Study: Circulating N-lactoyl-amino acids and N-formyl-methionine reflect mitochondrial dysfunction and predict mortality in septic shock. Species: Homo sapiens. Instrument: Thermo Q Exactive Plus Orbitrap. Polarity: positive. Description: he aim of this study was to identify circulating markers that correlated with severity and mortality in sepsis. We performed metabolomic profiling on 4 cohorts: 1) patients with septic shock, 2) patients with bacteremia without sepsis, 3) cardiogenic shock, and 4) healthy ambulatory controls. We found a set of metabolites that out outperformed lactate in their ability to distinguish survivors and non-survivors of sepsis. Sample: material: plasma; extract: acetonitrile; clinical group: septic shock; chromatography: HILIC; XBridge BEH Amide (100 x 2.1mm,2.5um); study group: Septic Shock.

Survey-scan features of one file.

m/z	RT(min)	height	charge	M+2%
137.095	1.40	6.2e5	-	-
111.092	1.43	1.7e6	-	-
100.112	1.43	1.7e6	-	-
199.169	1.43	7.4e5	-	-
278.015	1.45	2.1e6	-	-
149.023	1.45	1.8e6	-	-
279.232	1.45	1.4e6	-	-
297.242	1.45	1.2e6	-	-
281.247	1.45	1.1e6	-	-
110.060	1.45	1.1e6	-	-
295.227	1.45	9.6e5	-	-
295.042	1.45	9.1e5	-	-
185.052	1.45	8.4e5	-	-
96.044	1.45	8.3e5	-	-
400.077	1.45	8.0e5	-	-
140.047	1.45	7.9e5	-	-
276.054	1.45	7.8e5	-	-
279.159	1.45	7.5e5	-	-
168.065	1.45	7.3e5	-	-
299.258	1.45	6.7e5	-	-
290.160	1.45	6.4e5	-	-
265.049	1.45	6.4e5	-	-
185.115	1.45	6.3e5	-	-
277.216	1.45	5.6e5	-	-
260.113	1.45	5.1e5	-	-
169.086	1.45	4.1e5	-	-
311.128	1.45	4.1e5	-	-
118.086	1.45	4.0e5	-	-
142.123	1.45	3.8e5	-	-
271.227	1.45	3.5e5	-	-
386.062	1.45	3.3e5	-	-
253.216	1.45	2.3e5	-	-
216.123	1.45	2.0e5	-	-
130.159	1.45	1.9e5	-	-
118.065	1.45	1.8e5	-	-
148.039	1.45	1.5e5	-	-
171.102	1.45	1.5e5	-	-
211.133	1.45	1.3e5	-	-
260.059	1.47	2.4e6	-	-
816.590	1.47	1.2e6	1	-
172.133	1.47	8.8e5	-	-
80.049	1.47	8.1e5	-	-
243.086	1.47	7.0e5	-	-
273.054	1.47	6.4e5	-	-
331.190	1.47	5.0e5	-	-
854.569	1.47	4.7e5	-	-
336.115	1.47	4.6e5	-	-
227.164	1.47	3.6e5	-	-
844.619	1.47	3.5e5	-	-
130.086	1.47	2.7e5	-	-
98.984	1.47	2.5e5	-	-
183.149	1.47	1.9e5	-	-
304.175	1.47	1.9e5	-	-
209.154	1.47	1.7e5	-	-
207.102	1.47	1.7e5	-	-
790.574	1.48	2.3e6	1	-
363.216	1.48	2.2e6	1	-
804.554	1.48	1.6e6	1	-
830.568	1.48	1.2e6	1	-
149.117	1.48	1.2e6	-	-
279.064	1.48	1.1e6	-	-
820.583	1.48	1.1e6	1	-
88.288	1.48	8.2e5	-	-
848.652	1.48	7.2e5	1	-
846.637	1.48	6.3e5	1	-
850.667	1.48	5.7e5	1	-
764.558	1.48	5.6e5	1	-
85.173	1.48	5.4e5	-	-
211.060	1.48	4.1e5	-	-
88.399	1.48	3.8e5	-	-
325.248	1.48	3.7e5	-	-
874.666	1.48	3.5e5	-	-
860.617	1.48	3.3e5	-	-
862.631	1.48	2.1e5	-	-
822.635	1.50	2.0e6	1	21
90.176	1.50	1.4e6	-	-
182.081	1.50	9.1e5	-	-
89.952	1.50	9.0e5	-	-
86.726	1.50	7.5e5	-	-
84.619	1.50	7.2e5	-	-
748.527	1.50	5.2e5	-	-
822.596	1.50	5.1e5	1	-
85.397	1.50	4.8e5	-	-
774.543	1.50	4.7e5	-	-
776.558	1.50	4.2e5	-	-
876.681	1.50	3.5e5	1	-
195.639	1.50	3.5e5	-	-
279.134	1.50	3.4e5	-	-
778.575	1.50	2.6e5	-	-
199.096	1.50	2.5e5	-	-
85.508	1.50	2.3e5	-	-
88.507	1.50	2.1e5	-	-
195.890	1.50	1.7e5	-	-
86.096	1.50	1.5e5	-	-
130.065	1.50	1.5e5	-	-
742.574	1.52	1.9e6	1	-
86.949	1.52	1.6e6	-	-
754.538	1.52	1.4e6	1	-
87.286	1.52	1.2e6	-	-
758.626	1.52	1.2e6	-	-
792.552	1.52	9.9e5	1	-
750.544	1.52	7.4e5	1	-
98.984	1.52	6.6e5	-	-
778.537	1.52	5.8e5	1	-
794.568	1.52	5.4e5	1	-
162.091	1.52	5.3e5	-	-
724.526	1.52	5.1e5	-	-
322.099	1.52	4.6e5	-	-
749.531	1.52	4.0e5	-	-
824.614	1.52	2.5e5	-	-
790.539	1.52	2.3e5	1	-
87.621	1.52	2.0e5	-	-
840.625	1.52	1.9e5	-	-
764.522	1.54	1.8e6	1	-
214.053	1.54	1.7e6	-	-
149.060	1.54	1.1e6	-	-
766.537	1.54	1.0e6	1	-
770.565	1.54	8.5e5	1	-
84.060	1.54	7.6e5	-	-
772.619	1.54	7.6e5	1	-
752.558	1.54	6.2e5	1	29
189.639	1.54	5.4e5	2	-
137.060	1.54	5.2e5	-	-
219.113	1.54	4.7e5	-	-
184.068	1.54	3.8e5	-	-
800.614	1.54	2.2e5	-	-
150.055	1.54	2.2e5	-	-
189.890	1.54	2.0e5	-	-
747.316	1.54	1.5e5	-	-
140.011	1.54	1.4e5	-	-
768.553	1.56	2.3e6	1	-
744.589	1.56	2.2e6	1	-
774.598	1.56	1.5e6	1	10
202.053	1.56	1.3e6	-	-
740.522	1.56	1.2e6	1	-
185.081	1.56	1.2e6	-	-
81.393	1.56	6.9e5	-	-
704.523	1.56	5.5e5	1	-
135.101	1.56	4.7e5	-	-
431.315	1.56	4.5e5	-	-
139.063	1.56	3.9e5	-	-
282.064	1.56	3.6e5	-	-
81.504	1.56	3.0e5	-	-
121.028	1.56	2.8e5	-	-
716.559	1.56	2.7e5	-	-
71.072	1.56	2.5e5	-	-
728.521	1.56	2.1e5	-	-
85.841	1.56	1.7e5	-	-
207.063	1.56	1.4e5	-	-
354.072	1.58	2.1e6	1	-
706.538	1.58	1.6e6	1	-
746.605	1.58	1.4e6	1	12
716.522	1.58	1.3e6	1	-
718.537	1.58	1.2e6	1	-
84.730	1.58	7.7e5	-	-
742.537	1.58	7.3e5	1	-
234.133	1.58	6.1e5	-	-
718.573	1.58	6.0e5	1	-
759.629	1.58	5.4e5	-	-
168.065	1.58	4.8e5	-	-
720.551	1.58	4.3e5	-	-
87.622	1.58	3.4e5	-	-
720.588	1.58	3.1e5	-	-
772.548	1.58	3.1e5	1	-
878.698	1.58	2.5e5	1	-
726.543	1.58	2.4e5	-	-
161.096	1.58	2.2e5	-	-
87.734	1.58	1.8e5	-	-
147.055	1.58	1.4e5	-	-
81.169	1.58	1.4e5	-	-
774.563	1.60	1.7e6	1	-
400.077	1.60	1.6e6	-	-
776.579	1.60	1.1e6	-	-
300.076	1.60	1.0e6	-	-
329.232	1.60	1.0e6	-	-
798.563	1.60	8.6e5	1	-
443.173	1.60	8.1e5	1	-
370.087	1.60	6.5e5	-	-
317.094	1.60	5.8e5	-	-
84.394	1.60	4.7e5	-	-
298.346	1.60	4.5e5	-	-
86.096	1.60	3.9e5	-	-
717.556	1.60	2.1e5	-	-
143.107	1.60	1.9e5	-	-
172.097	1.60	1.8e5	-	-
313.237	1.60	1.7e5	-	-
297.242	1.60	1.7e5	-	-
90.091	1.60	1.6e5	-	-
312.075	1.62	2.1e6	1	-
185.052	1.62	1.9e6	-	-
689.559	1.62	1.7e6	-	-
731.605	1.62	1.5e6	-	-
813.681	1.62	1.3e6	1	-
396.311	1.62	1.3e6	1	-
394.295	1.62	1.1e6	1	-
785.649	1.62	9.5e5	1	-
757.621	1.62	9.5e5	-	-
675.271	1.62	9.3e5	1	-
399.330	1.62	9.2e5	-	-
149.023	1.62	8.0e5	-	-
